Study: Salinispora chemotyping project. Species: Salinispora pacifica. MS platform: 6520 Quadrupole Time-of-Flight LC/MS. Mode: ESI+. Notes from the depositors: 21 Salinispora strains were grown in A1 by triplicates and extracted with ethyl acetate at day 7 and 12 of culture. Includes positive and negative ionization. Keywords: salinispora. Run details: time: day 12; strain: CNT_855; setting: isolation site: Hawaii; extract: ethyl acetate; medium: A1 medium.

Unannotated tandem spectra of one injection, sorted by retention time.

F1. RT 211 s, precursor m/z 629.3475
177.0884 (100), 207.0978 (78), 207.0708 (18), 208.1013 (14), 177.1921 (9), 283.1472 (8), 207.9333 (6), 209.1021 (4), 178.1221 (4), 177.1566 (4), 177.8835 (4), 207.8676 (3), 208.1809 (3)

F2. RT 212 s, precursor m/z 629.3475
315.1753 (100), 283.1496 (57), 629.3416 (34), 316.1772 (9), 315.7773 (4), 283.1979 (3), 283.6972 (3), 284.8882 (3)

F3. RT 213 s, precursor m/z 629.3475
177.0855 (100), 207.0957 (73), 283.1532 (21), 253.1357 (8), 205.9303 (7), 177.0488 (7), 177.1250 (6)

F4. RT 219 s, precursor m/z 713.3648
713.3631 (100), 337.1225 (19), 684.3434 (7), 683.5031 (6), 649.1786 (5), 280.7451 (4), 572.0377 (3), 652.3475 (3), 645.8847 (3), 528.6351 (3), 424.0720 (2), 171.1603 (2), 433.8371 (2), 711.8403 (2), 618.6920 (2), 369.9811 (2), 698.7275 (2)

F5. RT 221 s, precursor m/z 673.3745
673.3724 (100), 359.2039 (56), 283.1517 (24), 207.0945 (9), 177.0848 (9), 284.1429 (5), 283.1883 (3), 283.2855 (3), 669.5884 (2), 283.1231 (2), 207.1225 (2), 565.3062 (2), 359.2903 (1)

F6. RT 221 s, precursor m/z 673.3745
207.0984 (100), 283.1517 (88), 177.0858 (54), 359.2056 (47), 284.1547 (25), 208.0987 (5), 329.1927 (3), 599.3287 (3)

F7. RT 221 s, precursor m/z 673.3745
177.0876 (100), 207.0985 (89), 283.1534 (31), 208.0940 (5), 207.1575 (2)

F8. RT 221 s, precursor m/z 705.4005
359.2043 (100), 283.1492 (86), 207.0961 (37), 673.3753 (21), 284.1490 (7), 282.3508 (7), 674.4028 (7), 673.7826 (6), 329.1891 (6), 237.1101 (5), 360.1218 (5), 668.8391 (4), 597.3072 (3), 285.7353 (3)

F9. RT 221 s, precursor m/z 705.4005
207.0982 (100), 177.0877 (44), 283.1511 (20), 208.0988 (9), 253.1368 (6), 177.1435 (2)

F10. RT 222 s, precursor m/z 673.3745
673.3738 (100), 283.1533 (56), 359.2006 (55), 207.0964 (10), 284.1459 (8), 329.1936 (5), 360.2081 (4), 359.9424 (2), 283.2216 (2)

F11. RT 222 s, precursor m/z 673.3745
283.1507 (100), 207.0983 (80), 359.1999 (53), 177.0885 (28), 254.1393 (23), 360.2010 (7), 284.1431 (6), 283.2051 (5), 208.1496 (5), 283.7148 (4), 284.2193 (3), 329.1881 (3), 254.1720 (3), 329.9513 (3), 283.2475 (3), 208.8980 (2)

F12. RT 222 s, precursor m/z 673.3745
207.0977 (100), 177.0886 (88), 283.1487 (31), 208.0941 (11), 253.1432 (10), 178.0792 (8), 178.9998 (4), 205.9860 (4), 207.1422 (4), 177.1324 (3)

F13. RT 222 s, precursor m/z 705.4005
283.1529 (100), 359.2045 (42), 208.0909 (23), 673.3665 (15), 207.0970 (11), 329.1901 (9), 207.0712 (6), 207.1545 (4), 177.0962 (4), 358.0508 (3), 357.3274 (3), 676.9264 (3), 283.8496 (2)

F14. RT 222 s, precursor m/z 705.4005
207.0991 (100), 283.1490 (51), 177.0858 (24), 253.1433 (18), 208.9783 (8), 208.9932 (5), 207.1994 (3), 207.1613 (3)

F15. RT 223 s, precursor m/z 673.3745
673.3785 (100), 283.1519 (81), 359.2031 (24), 310.7350 (18), 207.0962 (8), 329.1985 (7), 283.1881 (7), 360.2076 (4), 207.1613 (3), 670.2647 (2), 360.0096 (2), 205.9685 (2)

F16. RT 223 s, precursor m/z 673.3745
177.0892 (100), 207.0982 (71), 208.0968 (24), 283.1465 (12), 253.1440 (12), 208.7771 (10), 207.8229 (5), 206.1758 (5), 177.1482 (3), 177.9642 (2), 207.2665 (2), 209.1141 (2)

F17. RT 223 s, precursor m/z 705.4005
673.3693 (100), 359.2013 (62), 283.1491 (32), 207.0982 (23), 674.3712 (5), 284.1604 (4), 360.2078 (4), 673.5266 (3), 231.9782 (3), 669.2714 (3), 675.9263 (2), 669.2079 (2), 283.9148 (2)

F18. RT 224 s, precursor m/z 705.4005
283.1496 (100), 359.2052 (57), 207.0987 (19), 283.1947 (5), 283.8261 (5), 674.3743 (3), 359.8709 (3), 283.2345 (3), 674.4796 (3), 207.9235 (2)

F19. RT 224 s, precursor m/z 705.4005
207.0993 (100), 177.0860 (51), 178.0937 (10), 283.1501 (10), 237.1049 (8), 208.0991 (6), 253.1360 (6), 330.1973 (2), 207.1613 (2), 177.1431 (2)

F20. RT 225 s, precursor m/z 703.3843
703.3851 (100), 359.2048 (32), 283.1439 (22), 207.1003 (12), 673.3298 (9), 673.3705 (7), 177.0895 (6), 674.3668 (5), 360.4106 (4), 244.0505 (4), 698.6722 (2), 358.2228 (1)

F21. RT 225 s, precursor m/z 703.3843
283.1506 (100), 207.0989 (65), 359.2002 (35), 360.2021 (21), 329.1936 (10), 703.3773 (10), 359.1589 (7), 360.2539 (4), 283.2124 (4), 207.1414 (3), 359.4090 (3), 357.2847 (3), 283.8010 (2), 359.3366 (2)

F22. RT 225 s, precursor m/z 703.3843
177.0858 (100), 283.1490 (64), 207.0951 (41), 208.0999 (26), 253.1396 (7), 283.2754 (5), 207.2665 (4), 253.1626 (3), 283.2197 (2), 206.2361 (2)

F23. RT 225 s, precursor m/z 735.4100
283.1524 (100), 359.2023 (81), 177.0861 (33), 703.3832 (30), 673.3693 (29), 313.1610 (24), 313.1738 (15), 703.4263 (15), 283.2109 (14), 253.1412 (13), 284.1545 (9), 360.2143 (6), 359.9369 (5), 214.7980 (4), 208.0989 (4), 282.8787 (4), 283.9007 (4), 207.0938 (3), 282.0225 (3), 359.6531 (2)

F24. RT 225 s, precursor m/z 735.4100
207.0992 (100), 283.1510 (38), 177.0882 (30), 283.1757 (27), 208.1086 (3), 359.1782 (3), 207.1813 (2)

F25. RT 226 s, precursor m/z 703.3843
703.3798 (100), 283.1475 (43), 359.1955 (32), 673.3676 (22), 359.1662 (14), 207.0988 (13), 359.2263 (8), 177.0879 (5), 359.9511 (5), 283.2071 (3)

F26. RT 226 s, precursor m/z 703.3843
359.2036 (100), 283.1503 (56), 359.1529 (10), 360.2076 (9), 284.1620 (9), 357.2098 (4), 283.2984 (4), 359.4028 (3), 137.9384 (3), 283.3107 (3), 207.0912 (3), 283.2461 (3), 534.6686 (2)

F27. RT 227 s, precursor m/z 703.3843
207.0961 (100), 177.0874 (98), 283.1488 (41), 178.0902 (37), 177.1234 (10), 223.1385 (6), 178.1174 (5), 190.9000 (5), 177.1574 (5), 205.9211 (5), 283.2227 (3)

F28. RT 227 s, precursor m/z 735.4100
703.3821 (100), 673.3701 (53), 283.1500 (39), 704.3776 (24), 735.4176 (22), 359.2065 (19), 703.8947 (15), 360.2012 (14), 590.8572 (12), 389.2131 (11), 590.4223 (9), 674.3327 (8), 703.5491 (7), 597.3296 (6), 285.7758 (5), 699.0955 (4), 241.1997 (4), 281.7722 (3), 699.5010 (3), 703.7493 (3), 590.3157 (2), 699.4157 (2)

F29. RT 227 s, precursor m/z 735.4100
207.0961 (100), 283.1473 (69), 330.1921 (47), 237.1155 (34), 178.0758 (26), 208.1067 (14), 207.8530 (12), 207.1525 (4), 177.1022 (4), 237.1851 (4)

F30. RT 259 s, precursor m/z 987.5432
597.3177 (100), 359.2047 (85), 283.1467 (44), 673.3610 (42), 949.0731 (17), 597.7883 (17), 627.3213 (14), 599.7717 (12), 673.9059 (9), 359.3167 (8), 949.1055 (7), 598.1783 (4), 598.3433 (4), 171.1012 (4), 598.6729 (3), 569.8427 (3), 360.4190 (3), 597.4270 (2), 673.3189 (2), 932.0521 (2)

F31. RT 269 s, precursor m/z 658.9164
276.1531 (100), 225.1283 (99), 393.2087 (75), 639.3548 (68), 584.2866 (59), 658.9097 (37), 291.1705 (28), 551.3533 (26), 627.3255 (24), 621.3897 (21), 551.3786 (20), 291.2369 (19), 225.1709 (16), 650.9086 (16), 609.9125 (14), 452.6836 (13), 639.4259 (11), 257.8866 (7), 568.4647 (7), 639.4979 (7)

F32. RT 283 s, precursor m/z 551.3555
551.3549 (100), 127.0390 (12), 112.0477 (5), 142.0670 (4), 548.8097 (4), 156.0716 (3), 548.4052 (2), 367.8091 (1), 548.6849 (1), 156.1579 (1), 437.2359 (1)

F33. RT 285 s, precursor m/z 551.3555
551.3596 (100), 269.1743 (14), 287.1456 (11), 170.0860 (10), 214.1267 (8), 548.5280 (5), 547.9373 (2), 531.6797 (2)

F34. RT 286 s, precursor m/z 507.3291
507.3258 (100), 381.1847 (16), 155.0396 (15), 155.0669 (11), 421.2175 (11), 169.0782 (11), 243.1274 (6), 381.2099 (5), 171.0640 (5), 172.0652 (3), 504.2323 (2), 243.1600 (2), 450.1501 (2), 290.6849 (1)

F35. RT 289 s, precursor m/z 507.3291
507.3267 (100), 381.1826 (43), 142.0594 (33), 112.0487 (27), 421.1820 (12), 112.0660 (6), 437.3885 (6), 142.0908 (6), 275.7419 (3), 327.3580 (3), 184.8770 (3), 390.2573 (3)

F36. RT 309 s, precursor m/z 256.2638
256.2600 (100), 102.0914 (23), 100.0729 (18), 107.0876 (9), 186.1819 (8), 238.2532 (7)

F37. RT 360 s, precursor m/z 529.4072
529.4052 (100), 239.1152 (14), 163.1041 (3), 465.3918 (2)

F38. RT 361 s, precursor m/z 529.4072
529.4077 (100), 163.0780 (28), 527.2430 (15), 163.1145 (5), 527.4850 (2), 164.1018 (2), 482.7613 (2)

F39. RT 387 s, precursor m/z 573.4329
177.0882 (100), 207.0991 (34), 253.1405 (12), 193.1189 (12), 329.1884 (10), 191.1028 (5), 207.1391 (3), 179.1080 (2), 207.1588 (2)

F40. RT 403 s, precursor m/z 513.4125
513.4108 (100), 408.0568 (6), 511.0469 (5), 161.0309 (3), 510.8274 (3), 470.3569 (2), 511.6921 (2)

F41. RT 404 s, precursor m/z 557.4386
557.4387 (100), 554.1882 (5), 163.0419 (1)

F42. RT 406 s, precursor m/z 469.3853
469.3820 (100), 281.3460 (11), 270.2399 (10), 297.3015 (5)
